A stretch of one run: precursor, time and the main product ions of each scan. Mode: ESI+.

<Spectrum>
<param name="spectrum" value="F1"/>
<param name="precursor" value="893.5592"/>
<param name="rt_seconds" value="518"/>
<moz>893.5605 890.5788 889.5823 616.2604 615.2573 614.2468 583.2313 541.2473 540.2433 539.2399 538.2320</moz>
<relInt>37.2 3.5 3.5 12.9 30.6 3.9 3.5 4.7 37.0 100.0 2.1</relInt>
</Spectrum>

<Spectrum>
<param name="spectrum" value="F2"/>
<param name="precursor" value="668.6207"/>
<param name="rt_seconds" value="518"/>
<moz>668.6265 666.6553 666.5894 665.6280 665.5359 652.6163 430.3147 380.3823 360.2162 359.2086 341.1999 327.1831 313.2892 312.2897 311.2846 284.2544 283.2511 116.0258</moz>
<relInt>66.2 54.7 23.7 12.6 4.8 6.4 7.4 6.1 5.5 15.4 8.3 11.1 5.2 27.6 100.0 24.9 98.8 9.2</relInt>
</Spectrum>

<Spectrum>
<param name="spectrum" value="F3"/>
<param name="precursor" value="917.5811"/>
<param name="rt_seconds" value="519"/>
<moz>917.5856 886.5596 885.5654 799.5524 643.2330 642.2200 641.2899 640.2833 639.2810 627.2236 626.2226 625.2231 607.2598 580.2621 579.2588 565.2438 552.2739 503.2410</moz>
<relInt>100.0 21.4 30.2 12.1 46.8 13.5 13.2 31.8 93.4 16.4 18.7 77.6 26.4 28.4 44.8 15.8 16.0 16.5</relInt>
</Spectrum>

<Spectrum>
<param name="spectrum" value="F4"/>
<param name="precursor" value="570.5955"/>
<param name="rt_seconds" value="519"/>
<moz>570.5964 568.5848 568.5355 568.4800 567.4744 502.5073 346.3392 320.3219 292.1857 291.1813 289.1800 223.0744 105.0429 90.0609</moz>
<relInt>100.0 8.1 2.4 6.7 3.4 2.0 1.2 1.7 10.6 62.3 1.6 1.4 1.8 1.9</relInt>
</Spectrum>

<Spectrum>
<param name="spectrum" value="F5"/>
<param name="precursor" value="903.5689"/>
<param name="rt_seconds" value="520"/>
<moz>903.5696 901.5848 869.5609 662.3068 661.3025 624.2905 623.2860 622.2798 606.2838 593.2706 592.2612 591.2590 576.2672 575.2651 563.2649 531.2375 520.2435 515.2443</moz>
<relInt>71.9 35.6 17.4 39.8 89.0 21.3 46.9 13.7 29.0 16.6 39.1 100.0 23.5 60.2 20.1 15.6 13.3 17.1</relInt>
</Spectrum>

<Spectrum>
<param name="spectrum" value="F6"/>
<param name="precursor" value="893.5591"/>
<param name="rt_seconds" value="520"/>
<moz>893.5588 890.5887 889.5787 617.2617 616.2619 615.2561 614.2595 583.2295 541.2476 540.2445 539.2400 538.2357</moz>
<relInt>44.7 3.9 6.3 3.7 15.5 34.7 2.2 5.3 5.0 29.9 100.0 2.6</relInt>
</Spectrum>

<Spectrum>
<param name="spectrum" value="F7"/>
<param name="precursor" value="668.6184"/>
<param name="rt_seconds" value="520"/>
<moz>668.6228 666.6559 666.6037 666.5281 666.4759 665.6049 665.5402 430.3134 414.3386 380.3790 359.2102 341.2022 312.2865 311.2839 284.2542 283.2504 116.0274 105.0435</moz>
<relInt>67.6 56.2 17.4 18.8 5.2 6.9 6.0 5.1 3.9 8.0 6.8 4.2 23.9 100.0 18.1 82.7 4.6 6.8</relInt>
</Spectrum>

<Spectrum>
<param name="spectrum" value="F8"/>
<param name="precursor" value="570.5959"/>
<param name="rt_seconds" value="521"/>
<moz>570.5954 568.5798 568.5204 568.4797 568.4257 568.3311 567.4772 503.5032 502.4938 501.5190 500.5098 346.3441 312.3087 293.1988 292.1858 291.1815 237.0971 181.0646</moz>
<relInt>100.0 7.6 3.3 2.7 1.1 1.1 4.3 1.5 2.7 1.3 1.4 1.7 1.4 1.4 5.9 44.2 1.4 1.2</relInt>
</Spectrum>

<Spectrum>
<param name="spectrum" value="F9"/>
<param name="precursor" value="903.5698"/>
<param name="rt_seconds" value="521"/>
<moz>903.5731 901.5836 869.5598 662.3063 661.3013 627.2377 624.2904 623.2871 622.2777 606.2847 593.2714 592.2620 591.2600 575.2650 563.2642 559.2340 531.2363 520.2443</moz>
<relInt>48.2 40.2 14.6 11.3 29.4 11.1 18.9 48.8 14.9 24.0 12.3 42.5 100.0 26.1 16.4 11.4 18.0 14.0</relInt>
</Spectrum>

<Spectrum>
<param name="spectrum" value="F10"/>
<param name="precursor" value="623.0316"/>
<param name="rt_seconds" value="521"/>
<moz>623.0324 620.6069 619.5879 558.0183 541.0092 540.0045 501.5025 478.9808 477.9863 475.9913 457.9816 455.9854 415.9648 413.9747 393.9662 351.9486 331.9445 289.9320</moz>
<relInt>100.0 47.2 14.2 27.5 12.2 89.5 5.9 6.2 24.9 18.2 5.3 13.3 11.1 8.2 20.7 8.3 11.4 7.4</relInt>
</Spectrum>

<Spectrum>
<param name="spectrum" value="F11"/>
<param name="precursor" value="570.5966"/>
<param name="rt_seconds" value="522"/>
<moz>570.5956 568.5747 568.4841 568.4406 568.3317 567.5670 567.4731 567.4203 567.2778 502.4939 500.5102 347.3458 346.3365 292.1862 291.1817 223.0773 137.0339 123.0142</moz>
<relInt>100.0 9.0 3.9 1.8 1.2 2.5 3.0 1.2 1.6 1.7 1.7 1.2 2.7 3.8 24.8 1.4 1.2 1.5</relInt>
</Spectrum>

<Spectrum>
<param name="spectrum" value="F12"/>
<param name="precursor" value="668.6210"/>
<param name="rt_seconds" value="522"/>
<moz>668.6281 666.6534 666.5302 665.6191 652.6233 431.3215 430.3114 384.3174 359.2103 327.1852 312.2855 311.2845 309.1666 285.2580 284.2559 283.2514 116.0265 105.0408</moz>
<relInt>49.4 62.4 13.8 8.9 4.9 4.9 5.7 4.5 7.6 6.4 23.4 100.0 4.8 4.8 18.3 89.5 6.8 5.0</relInt>
</Spectrum>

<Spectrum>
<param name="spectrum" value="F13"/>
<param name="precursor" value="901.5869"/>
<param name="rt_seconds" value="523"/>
<moz>901.5871 870.5607 869.5621 661.3052 624.2899 623.2865 622.2769 607.2853 606.2840 593.2697 592.2612 591.2595 575.2670 563.2638 559.2356 531.2397 520.2477 519.2351</moz>
<relInt>39.3 12.1 16.5 12.9 17.6 57.3 13.2 9.0 23.9 11.6 40.7 100.0 15.7 20.8 10.6 12.5 11.4 7.1</relInt>
</Spectrum>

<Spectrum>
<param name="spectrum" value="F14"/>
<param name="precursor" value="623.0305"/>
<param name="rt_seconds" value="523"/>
<moz>623.0317 620.6039 619.5875 619.5349 558.0140 541.0063 540.0053 501.4987 478.9869 477.9840 475.9884 455.9830 415.9662 413.9718 393.9627 391.9652 351.9514 283.2571</moz>
<relInt>100.0 65.1 15.6 9.4 24.1 12.6 92.7 7.8 6.9 23.8 15.2 17.5 10.2 10.0 16.0 6.4 6.6 5.2</relInt>
</Spectrum>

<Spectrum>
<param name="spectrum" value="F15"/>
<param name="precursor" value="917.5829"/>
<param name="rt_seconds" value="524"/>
<moz>917.5817 903.5242 886.5648 885.5560 858.5571 644.2424 643.2333 642.2222 640.2836 639.2836 626.2241 625.2208 608.2526 607.2565 580.2635 579.2662 565.2436 552.2705</moz>
<relInt>100.0 9.1 21.6 28.9 8.8 10.5 34.8 13.0 31.3 80.3 12.5 54.9 14.7 22.8 14.0 32.7 8.4 9.6</relInt>
</Spectrum>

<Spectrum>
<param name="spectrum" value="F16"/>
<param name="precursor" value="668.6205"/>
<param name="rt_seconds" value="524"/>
<moz>668.6231 666.6560 666.5450 665.6451 665.6070 665.5621 416.3633 414.3307 380.3810 364.3853 359.2132 312.2866 311.2836 284.2548 283.2512 162.1064 116.0248 97.0741</moz>
<relInt>87.6 73.9 21.3 11.9 9.0 8.1 5.4 5.5 6.5 5.1 7.6 20.5 100.0 29.4 97.6 7.9 9.0 5.6</relInt>
</Spectrum>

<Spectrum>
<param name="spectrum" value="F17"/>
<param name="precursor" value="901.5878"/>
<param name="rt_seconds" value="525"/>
<moz>901.5867 870.5631 869.5601 661.3021 624.2870 623.2878 622.2776 607.2853 606.2839 593.2672 592.2646 591.2595 575.2643 564.2691 563.2644 559.2320 531.2381 520.2461</moz>
<relInt>35.7 9.1 11.8 11.5 21.8 49.8 11.0 7.5 18.9 10.2 39.6 100.0 16.9 7.2 15.7 9.7 11.7 7.8</relInt>
</Spectrum>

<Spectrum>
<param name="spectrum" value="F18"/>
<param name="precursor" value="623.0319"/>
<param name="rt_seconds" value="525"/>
<moz>623.0323 621.4044 620.6037 619.5735 558.0157 541.0070 540.0031 501.4973 477.9856 475.9907 455.9820 415.9672 413.9730 393.9642 353.9473 351.9500 331.9446 283.2506</moz>
<relInt>100.0 4.7 50.9 14.2 23.6 12.2 78.9 9.7 29.0 17.6 13.1 6.9 9.5 15.8 5.6 6.7 7.4 4.6</relInt>
</Spectrum>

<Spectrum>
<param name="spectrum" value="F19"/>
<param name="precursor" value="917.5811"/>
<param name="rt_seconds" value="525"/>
<moz>917.5817 903.5190 886.5626 885.5634 643.2335 642.2262 641.2813 640.2844 639.2826 638.2697 626.2278 625.2192 607.2502 580.2606 579.2586 565.2433 552.2729 521.2587</moz>
<relInt>100.0 10.1 27.0 32.7 42.9 9.6 9.9 44.8 92.4 10.8 11.4 73.6 30.0 31.7 51.2 11.1 22.0 8.7</relInt>
</Spectrum>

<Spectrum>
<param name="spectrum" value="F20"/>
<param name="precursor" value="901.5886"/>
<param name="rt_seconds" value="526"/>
<moz>901.5864 870.5659 869.5620 661.3041 624.2896 623.2876 622.2791 607.2870 606.2825 593.2703 592.2620 591.2609 575.2660 564.2676 563.2656 559.2313 531.2369 520.2441</moz>
<relInt>36.4 9.6 15.3 10.1 21.5 44.3 11.9 6.3 13.6 9.2 33.7 100.0 16.1 7.1 19.9 9.8 10.4 7.0</relInt>
</Spectrum>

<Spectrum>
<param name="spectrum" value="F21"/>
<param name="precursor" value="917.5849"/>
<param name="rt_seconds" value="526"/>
<moz>917.5812 903.5146 886.5603 885.5531 644.2366 643.2289 642.2195 640.2878 639.2829 626.2214 625.2209 608.2601 607.2534 580.2639 579.2599 565.2427 552.2751 503.2383</moz>
<relInt>100.0 9.3 24.3 34.5 10.1 34.4 9.6 23.4 75.9 12.4 56.2 10.3 28.4 16.5 37.9 13.3 14.7 10.2</relInt>
</Spectrum>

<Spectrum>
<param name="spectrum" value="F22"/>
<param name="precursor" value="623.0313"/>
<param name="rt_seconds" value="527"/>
<moz>623.0319 620.6088 619.5969 602.5858 558.0146 541.0063 540.0043 501.4997 477.9834 475.9919 457.9721 455.9806 415.9648 413.9703 393.9647 331.9445 283.2508 105.0428</moz>
<relInt>100.0 68.4 18.9 5.1 32.3 8.3 85.3 7.3 30.5 27.9 6.9 20.5 13.3 10.7 23.0 11.9 5.3 7.5</relInt>
</Spectrum>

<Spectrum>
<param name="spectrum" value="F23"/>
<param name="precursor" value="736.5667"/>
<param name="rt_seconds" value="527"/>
<moz>736.5704 734.6843 734.5673 733.6931 733.5721 618.5370 601.5302 600.5208 465.4074 464.4059 446.3988 444.2672 443.2656 442.2674 365.3882 364.3868 188.1092 105.0404</moz>
<relInt>100.0 21.9 86.8 17.6 42.6 6.5 5.5 7.5 10.0 19.7 6.1 15.2 9.5 39.5 22.6 63.3 22.9 9.4</relInt>
</Spectrum>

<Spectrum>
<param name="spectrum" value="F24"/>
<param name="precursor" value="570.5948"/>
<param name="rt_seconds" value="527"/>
<moz>570.5960 568.5748 568.4913 568.3129 568.2789 567.5247 567.4747 502.4920 501.4717 346.3427 291.1833 289.2773 283.2518 133.0754 105.0439</moz>
<relInt>100.0 8.4 3.2 1.5 1.1 2.1 3.2 2.1 1.2 1.5 2.9 1.1 1.1 1.4 1.6</relInt>
</Spectrum>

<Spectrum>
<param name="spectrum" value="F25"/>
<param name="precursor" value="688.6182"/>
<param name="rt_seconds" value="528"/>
<moz>688.6179 686.6757 686.6054 685.6699 620.5388 619.5457 618.5364 602.5229 601.5311 600.5262 420.3322 406.3187 352.2657 330.3062 225.1118 169.0445 168.0367 155.0266</moz>
<relInt>100.0 1.1 2.2 1.2 1.2 1.1 2.7 1.5 2.0 4.1 1.3 2.1 1.0 2.3 1.7 2.3 1.4 1.4</relInt>
</Spectrum>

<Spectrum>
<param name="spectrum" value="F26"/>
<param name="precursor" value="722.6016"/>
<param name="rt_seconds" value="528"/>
<moz>722.6017 720.6971 720.6505 720.5860 719.6445 719.6003 719.5526 618.5341 603.5296 602.5284 601.5302 600.5248 456.3308 261.0977 259.0997 106.0448 105.0415 104.0335</moz>
<relInt>100.0 1.1 1.3 2.0 1.4 0.9 0.8 1.0 0.8 1.5 3.0 5.7 0.6 0.7 1.7 0.8 10.1 6.2</relInt>
</Spectrum>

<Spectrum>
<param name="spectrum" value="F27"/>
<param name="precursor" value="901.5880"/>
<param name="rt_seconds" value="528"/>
<moz>901.5865 870.5661 869.5584 661.3024 624.2905 623.2855 622.2780 606.2866 593.2712 592.2629 591.2599 576.2726 575.2656 564.2667 563.2625 559.2335 531.2382 520.2425</moz>
<relInt>32.9 7.9 13.9 10.0 18.7 50.3 13.2 6.8 8.6 36.2 100.0 5.9 17.5 5.2 16.3 7.6 9.2 5.1</relInt>
</Spectrum>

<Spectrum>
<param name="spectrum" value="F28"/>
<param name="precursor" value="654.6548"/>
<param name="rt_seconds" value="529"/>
<moz>654.6552 652.6336 652.5663 651.5818 638.5958 584.5762 566.5663 386.3742 373.3568 372.3561 316.2892 311.2854 297.2685 288.2584 283.2512 135.0793 134.0719 121.0626</moz>
<relInt>100.0 6.6 8.1 3.8 2.0 1.9 1.6 1.7 1.4 3.1 1.0 3.7 1.0 1.4 5.5 1.6 3.6 1.1</relInt>
</Spectrum>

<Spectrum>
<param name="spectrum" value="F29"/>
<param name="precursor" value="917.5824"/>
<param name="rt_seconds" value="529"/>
<moz>917.5813 903.5253 887.5670 886.5562 885.5524 644.2285 643.2335 641.2869 640.2847 639.2805 627.2274 626.2256 625.2209 608.2607 607.2529 580.2651 579.2579 552.2770</moz>
<relInt>100.0 8.5 8.8 20.3 40.3 8.4 35.0 8.9 30.5 76.0 9.4 22.3 64.6 11.9 21.1 21.3 42.6 8.5</relInt>
</Spectrum>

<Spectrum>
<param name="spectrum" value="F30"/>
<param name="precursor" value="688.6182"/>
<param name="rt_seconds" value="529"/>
<moz>688.6177 686.6749 686.6061 685.6736 620.5382 619.5411 618.5381 602.5265 601.5301 600.5262 420.3325 406.3162 350.2537 330.3053 225.1117 169.0443 168.0361 155.0271</moz>
<relInt>100.0 1.1 2.3 1.4 1.2 1.2 2.8 1.4 2.0 4.7 1.0 1.7 1.0 1.8 1.6 1.9 1.8 1.5</relInt>
</Spectrum>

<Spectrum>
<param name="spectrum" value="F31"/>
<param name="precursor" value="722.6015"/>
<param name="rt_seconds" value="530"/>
<moz>722.6019 720.7549 720.6561 720.5870 719.6661 719.6043 603.5284 602.5247 601.5286 600.5247 456.3355 350.2475 261.0954 259.1003 258.0949 106.0459 105.0414 104.0330</moz>
<relInt>100.0 0.5 1.6 2.1 1.9 1.0 1.3 2.5 3.4 7.1 0.8 0.5 0.6 1.5 0.6 0.7 11.0 6.4</relInt>
</Spectrum>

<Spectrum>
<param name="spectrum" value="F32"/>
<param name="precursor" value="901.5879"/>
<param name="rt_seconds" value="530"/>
<moz>901.5876 870.5624 869.5594 661.3057 625.2931 624.2897 623.2864 622.2791 593.2654 592.2625 591.2599 576.2676 575.2645 564.2697 563.2633 559.2322 547.2686 531.2342</moz>
<relInt>42.3 9.6 16.4 7.4 4.6 20.9 53.5 13.7 9.8 36.0 100.0 6.7 13.0 6.3 18.4 10.8 3.8 11.8</relInt>
</Spectrum>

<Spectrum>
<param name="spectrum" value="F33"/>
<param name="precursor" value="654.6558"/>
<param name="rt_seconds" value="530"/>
<moz>654.6553 652.6395 652.5662 651.5892 651.5364 638.6017 566.5616 398.3571 373.3576 372.3529 338.3354 330.2669 312.2875 311.2847 283.2502 134.0717 121.0626 105.0403</moz>
<relInt>100.0 6.7 5.3 2.5 1.1 2.1 1.4 1.3 1.3 3.0 1.5 1.1 1.2 3.3 3.7 3.8 1.4 1.9</relInt>
</Spectrum>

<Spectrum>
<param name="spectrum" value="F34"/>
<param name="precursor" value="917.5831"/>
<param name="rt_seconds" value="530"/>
<moz>917.5820 887.5694 886.5596 885.5575 799.5602 644.2299 643.2331 640.2855 639.2822 627.2193 626.2279 625.2232 608.2560 607.2545 606.2421 580.2626 579.2588 565.2415</moz>
<relInt>100.0 7.7 29.0 34.4 8.0 9.5 37.1 29.7 84.8 8.3 14.6 52.0 7.6 20.9 8.7 18.1 45.3 10.9</relInt>
</Spectrum>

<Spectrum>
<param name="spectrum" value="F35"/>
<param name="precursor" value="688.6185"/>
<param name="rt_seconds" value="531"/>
<moz>688.6181 686.6682 686.6006 685.6708 619.5427 618.5379 603.5258 602.5242 601.5301 600.5259 406.3185 378.2837 350.2525 330.3064 225.1125 169.0440 168.0362 155.0272</moz>
<relInt>100.0 1.2 1.9 1.2 1.7 2.4 0.9 1.5 1.6 4.4 1.8 1.0 0.9 1.9 1.7 2.1 1.7 1.7</relInt>
</Spectrum>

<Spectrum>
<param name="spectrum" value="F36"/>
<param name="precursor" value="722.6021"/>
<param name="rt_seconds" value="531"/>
<moz>722.6017 720.6769 720.5909 719.6581 618.5331 603.5297 602.5248 601.5303 600.5281 455.3202 454.3165 350.3675 261.0964 260.1021 259.0995 106.0443 105.0413 104.0339</moz>
<relInt>100.0 1.4 2.3 1.5 0.6 0.9 2.4 2.4 5.8 0.5 0.7 0.8 0.6 0.6 1.5 0.9 11.2 5.7</relInt>
</Spectrum>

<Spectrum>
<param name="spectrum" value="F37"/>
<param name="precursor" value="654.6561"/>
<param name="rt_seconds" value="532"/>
<moz>654.6550 652.6390 652.5678 651.5936 651.5112 638.5955 566.5618 398.3547 372.3553 370.3224 311.2849 297.2672 284.2547 283.2505 269.2375 135.0776 134.0731 121.0608</moz>
<relInt>100.0 6.5 5.8 3.1 1.1 2.6 1.2 2.2 2.7 1.1 3.9 1.3 1.4 4.3 1.3 2.2 2.8 1.1</relInt>
</Spectrum>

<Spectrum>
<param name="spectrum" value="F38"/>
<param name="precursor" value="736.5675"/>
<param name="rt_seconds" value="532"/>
<moz>736.5681 734.6816 734.5639 733.6980 733.5698 618.5363 600.5242 465.4136 464.4033 446.3911 444.2620 443.2730 442.2667 365.3867 364.3858 189.1137 188.1093 105.0415</moz>
<relInt>100.0 14.2 74.4 19.1 34.3 5.6 12.7 9.0 21.9 6.6 11.0 8.8 41.0 18.8 70.5 4.7 20.5 6.6</relInt>
</Spectrum>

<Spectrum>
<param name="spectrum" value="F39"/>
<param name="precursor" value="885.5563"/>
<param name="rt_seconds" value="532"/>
<moz>885.5559 883.6149 870.5594 827.5437 825.5394 609.2682 608.2907 608.2564 607.2532 606.2864 593.2704 592.2607 591.2631 576.2700 575.2652 563.2611 547.2604 515.2393</moz>
<relInt>100.0 1.7 1.5 1.3 2.7 1.5 2.2 2.6 4.8 1.1 1.4 1.2 4.7 3.1 9.4 1.2 1.1 3.4</relInt>
</Spectrum>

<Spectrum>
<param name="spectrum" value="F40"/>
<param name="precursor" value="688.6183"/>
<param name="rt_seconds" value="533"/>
<moz>688.6183 686.6716 686.6053 685.6678 620.5373 619.5426 618.5383 602.5223 601.5309 600.5257 422.3461 420.3320 406.3179 330.3051 225.1110 169.0444 168.0366 155.0274</moz>
<relInt>100.0 1.2 2.0 1.2 1.0 1.4 2.6 1.7 1.8 4.3 1.1 1.0 2.3 1.9 1.9 1.9 1.4 1.6</relInt>
</Spectrum>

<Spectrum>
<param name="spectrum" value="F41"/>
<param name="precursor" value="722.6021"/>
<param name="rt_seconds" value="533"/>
<moz>722.6018 720.6744 720.5834 719.6531 719.5709 618.5362 603.5328 602.5276 601.5266 600.5298 420.3560 350.3714 261.0970 259.0980 106.0462 105.0410 104.0334 103.0252</moz>
<relInt>100.0 1.7 2.2 1.2 0.7 0.5 0.7 1.8 2.4 6.2 0.5 0.7 0.6 1.2 0.9 9.3 6.7 0.6</relInt>
</Spectrum>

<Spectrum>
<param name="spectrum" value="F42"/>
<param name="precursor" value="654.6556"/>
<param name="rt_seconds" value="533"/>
<moz>654.6543 652.6338 652.5671 651.6075 651.5786 638.6027 398.3539 386.3731 372.3556 344.3204 330.2703 311.2835 283.2514 191.1475 190.1407 177.1291 134.0716 105.0419</moz>
<relInt>100.0 6.9 6.7 2.5 2.3 2.3 1.6 1.9 3.0 2.3 1.4 3.2 3.3 1.4 2.2 1.6 3.3 2.1</relInt>
</Spectrum>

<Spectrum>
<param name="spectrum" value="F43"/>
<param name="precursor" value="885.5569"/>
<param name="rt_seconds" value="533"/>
<moz>885.5575 882.6068 869.5463 826.5330 825.5258 610.2776 609.2682 608.2722 607.2527 606.2789 593.2681 591.2688 576.2695 575.2657 549.2504 547.2671 516.2529 515.2488</moz>
<relInt>100.0 1.1 1.2 2.1 3.0 1.7 2.8 2.2 4.5 1.3 1.1 2.0 4.7 10.0 0.9 3.1 1.4 2.0</relInt>
</Spectrum>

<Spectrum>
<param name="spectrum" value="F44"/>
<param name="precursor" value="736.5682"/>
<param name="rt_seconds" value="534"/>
<moz>736.5688 734.6777 734.5666 733.6835 733.5734 732.5567 618.5364 600.5254 465.4066 464.4069 452.2657 444.2636 443.2725 442.2667 365.3900 364.3860 188.1099 170.0973</moz>
<relInt>100.0 18.6 68.7 24.9 39.6 7.0 6.0 7.7 8.0 25.6 6.7 18.6 11.8 38.1 20.5 70.6 28.4 7.8</relInt>
</Spectrum>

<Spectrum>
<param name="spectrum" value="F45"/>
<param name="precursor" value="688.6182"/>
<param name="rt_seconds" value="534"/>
<moz>688.6180 686.6716 686.6070 685.6686 620.5370 619.5419 618.5356 602.5246 601.5312 600.5272 422.3427 406.3182 350.2530 330.3075 225.1113 169.0452 168.0364 155.0277</moz>
<relInt>100.0 1.0 2.0 1.3 1.0 1.5 2.7 1.6 2.0 4.3 0.9 1.8 1.0 2.3 2.0 1.6 1.8 1.3</relInt>
</Spectrum>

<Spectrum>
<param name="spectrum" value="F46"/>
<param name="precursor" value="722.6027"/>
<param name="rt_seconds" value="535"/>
<moz>722.6021 720.6558 720.5839 719.6552 719.5876 618.5375 603.5299 602.5288 601.5295 600.5285 456.3350 350.3709 259.0978 155.0281 106.0450 105.0413 104.0337</moz>
<relInt>100.0 1.3 2.0 1.3 0.8 1.0 1.1 2.4 1.9 5.5 0.5 1.1 1.5 0.8 0.6 8.9 6.6</relInt>
</Spectrum>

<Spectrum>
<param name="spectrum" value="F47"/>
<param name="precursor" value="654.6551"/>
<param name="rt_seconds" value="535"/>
<moz>654.6549 652.6406 652.5753 651.6240 651.5862 651.5164 584.5778 372.3550 370.3232 344.3192 338.3326 311.2854 297.2664 283.2524 190.1393 134.0726 121.0631 105.0428</moz>
<relInt>100.0 7.1 7.2 2.4 2.8 1.4 1.7 2.2 1.5 1.5 1.2 3.8 1.3 3.8 1.2 1.5 1.6 1.4</relInt>
</Spectrum>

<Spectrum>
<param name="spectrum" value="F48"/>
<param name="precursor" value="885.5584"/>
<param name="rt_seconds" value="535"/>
<moz>885.5558 882.5903 827.5432 826.5287 825.5387 610.2767 609.2660 608.3154 608.2639 607.2762 592.2718 591.2621 576.2648 575.2657 549.2344 547.2646 516.2379 487.2367</moz>
<relInt>100.0 1.3 1.1 1.1 2.9 1.4 3.5 1.2 1.8 3.3 2.2 4.2 3.6 7.9 1.6 1.0 1.2 0.9</relInt>
</Spectrum>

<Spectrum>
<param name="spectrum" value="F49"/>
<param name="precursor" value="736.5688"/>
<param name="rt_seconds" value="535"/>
<moz>736.5693 734.6771 734.5662 733.6932 733.5706 618.5368 601.5336 600.5250 465.4085 464.4050 446.3959 444.2678 443.2701 442.2671 365.3901 364.3861 188.1104 170.0973</moz>
<relInt>100.0 19.3 83.9 23.3 41.4 7.4 5.6 7.2 11.1 26.4 7.9 16.1 12.3 49.0 15.7 70.5 29.6 6.2</relInt>
</Spectrum>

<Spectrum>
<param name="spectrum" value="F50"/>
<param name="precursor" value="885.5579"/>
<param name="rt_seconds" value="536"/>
<moz>885.5559 827.5430 826.5294 825.5394 633.3099 611.2390 610.2600 609.2682 608.2542 607.2631 593.2679 592.2657 591.2589 576.2725 575.2646 547.2696 531.2340 515.2374</moz>
<relInt>100.0 1.3 1.5 2.3 1.5 1.0 1.7 2.6 1.8 3.4 1.4 1.2 6.2 1.3 7.4 1.5 1.5 2.1</relInt>
</Spectrum>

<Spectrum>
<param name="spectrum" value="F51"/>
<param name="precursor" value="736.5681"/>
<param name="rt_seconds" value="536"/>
<moz>736.5676 734.6912 734.5659 733.6877 733.5714 732.5765 618.5414 613.5955 600.5306 465.4055 464.4054 444.2634 443.2707 442.2682 365.3877 364.3861 188.1098 105.0425</moz>
<relInt>100.0 22.2 87.7 26.2 36.1 8.4 11.9 6.2 13.7 6.5 26.5 8.6 8.4 42.3 21.8 68.3 19.5 6.8</relInt>
</Spectrum>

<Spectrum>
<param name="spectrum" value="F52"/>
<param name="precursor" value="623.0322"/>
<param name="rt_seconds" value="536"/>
<moz>623.0321 620.6089 619.5765 559.0230 558.0138 541.0082 540.0036 501.5035 478.9885 477.9865 475.9900 457.9772 455.9825 415.9663 413.9739 393.9626 331.9459 289.9330</moz>
<relInt>100.0 62.4 21.6 5.5 25.9 8.1 88.2 7.3 5.1 33.4 11.8 6.3 13.2 12.4 8.7 17.8 12.2 6.9</relInt>
</Spectrum>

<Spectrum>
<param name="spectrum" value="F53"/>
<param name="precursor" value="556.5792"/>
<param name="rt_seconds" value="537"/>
<moz>556.5797 554.5632 554.4891 553.5457 553.4474 553.2840 488.5016 486.4986 311.2770 263.1451 237.0963 235.1177 197.0625 181.0618 123.0156 93.0387</moz>
<relInt>100.0 7.5 3.2 1.9 1.5 1.2 1.2 1.7 1.2 1.2 1.3 1.2 1.3 1.7 1.3 1.2</relInt>
</Spectrum>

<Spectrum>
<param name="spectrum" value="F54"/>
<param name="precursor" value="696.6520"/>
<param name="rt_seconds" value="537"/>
<moz>696.6541 694.6299 694.5070 693.6344 693.5551 693.4951 692.6192 416.3578 414.3675 380.3817 313.2934 312.2871 311.2845 310.3347 309.2699 164.0826 105.0430</moz>
<relInt>32.7 15.5 3.1 26.1 2.5 2.0 3.8 3.2 5.9 2.5 3.0 21.3 100.0 2.3 2.1 2.3 3.8</relInt>
</Spectrum>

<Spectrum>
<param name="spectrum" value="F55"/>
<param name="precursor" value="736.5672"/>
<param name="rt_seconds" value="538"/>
<moz>736.5668 734.6884 734.5674 733.6742 733.5680 619.5418 613.5881 600.5225 465.4109 464.4059 446.3961 445.2711 444.2662 443.2756 442.2650 365.3930 364.3867 188.1097</moz>
<relInt>98.8 20.7 100.0 23.5 43.6 8.4 6.5 7.6 14.5 29.7 6.8 5.6 13.4 12.1 37.1 10.6 74.0 26.2</relInt>
</Spectrum>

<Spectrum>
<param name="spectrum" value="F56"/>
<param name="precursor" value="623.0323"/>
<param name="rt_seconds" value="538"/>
<moz>623.0305 621.4048 620.6040 619.5751 558.0156 541.0048 540.0031 501.5020 477.9861 475.9885 455.9847 415.9715 413.9702 393.9626 351.9526 331.9450 289.9312 283.2513</moz>
<relInt>99.3 5.2 53.5 17.7 32.0 8.3 100.0 7.6 31.7 25.0 16.3 12.7 8.9 19.1 9.5 8.1 5.6 5.9</relInt>
</Spectrum>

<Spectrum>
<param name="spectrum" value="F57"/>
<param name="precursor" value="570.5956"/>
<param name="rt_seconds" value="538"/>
<moz>570.5959 568.5768 568.4865 567.6208 567.5800 567.5302 502.4925 500.5133 291.1777 289.2781 237.0936 223.0721 211.0738 207.0816 161.1111 134.0719 123.0151 119.0566</moz>
<relInt>100.0 7.9 3.8 1.1 1.2 1.0 3.0 2.1 2.0 1.0 1.4 1.0 1.1 1.2 1.1 1.2 2.2 1.4</relInt>
</Spectrum>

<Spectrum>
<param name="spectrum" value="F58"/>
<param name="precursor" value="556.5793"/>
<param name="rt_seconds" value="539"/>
<moz>556.5802 554.5691 554.4911 554.3869 553.6282 553.5276 553.3666 309.1576 304.2509 237.0963 195.0764 179.0470 119.0584 105.0421 95.0560</moz>
<relInt>100.0 7.8 2.7 1.6 1.1 1.6 1.2 1.1 1.4 1.5 1.4 1.6 1.2 2.8 1.2</relInt>
</Spectrum>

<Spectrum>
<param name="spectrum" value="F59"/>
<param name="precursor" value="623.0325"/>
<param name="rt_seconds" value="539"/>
<moz>623.0342 620.6075 619.5858 558.0149 541.0066 540.0029 477.9876 475.9870 457.9807 455.9824 415.9642 413.9682 393.9643 351.9529 333.9375 331.9441 287.9370 283.2537</moz>
<relInt>100.0 70.6 22.8 23.6 14.1 78.3 33.7 18.5 7.0 22.4 14.9 14.3 23.0 8.7 7.1 12.2 6.8 9.4</relInt>
</Spectrum>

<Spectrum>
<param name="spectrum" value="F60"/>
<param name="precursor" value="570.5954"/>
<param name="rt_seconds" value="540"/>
<moz>570.5961 568.5792 568.4825 567.6226 567.5295 514.5366 502.5019 500.5120 346.3397 291.1818 289.1770 261.2413 255.1077 223.0825 181.0619 97.0728</moz>
<relInt>100.0 7.7 2.5 1.8 1.1 0.9 1.1 2.1 0.9 1.2 1.0 0.9 1.2 1.0 1.1 1.4</relInt>
</Spectrum>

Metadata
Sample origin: Moorena bouillonii
Mass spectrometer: impact HD
Setting: Guam
Extract: dichloromethane-methanol (2:1)
Latitude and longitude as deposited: 13.44 N, 144.64 E
Shrimp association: nonshrimp
Material: cyanobacterial biomass
Project: Moorena bouillonii extracts
Tags: Cyanobacterium, Moorena bouillonii
Repository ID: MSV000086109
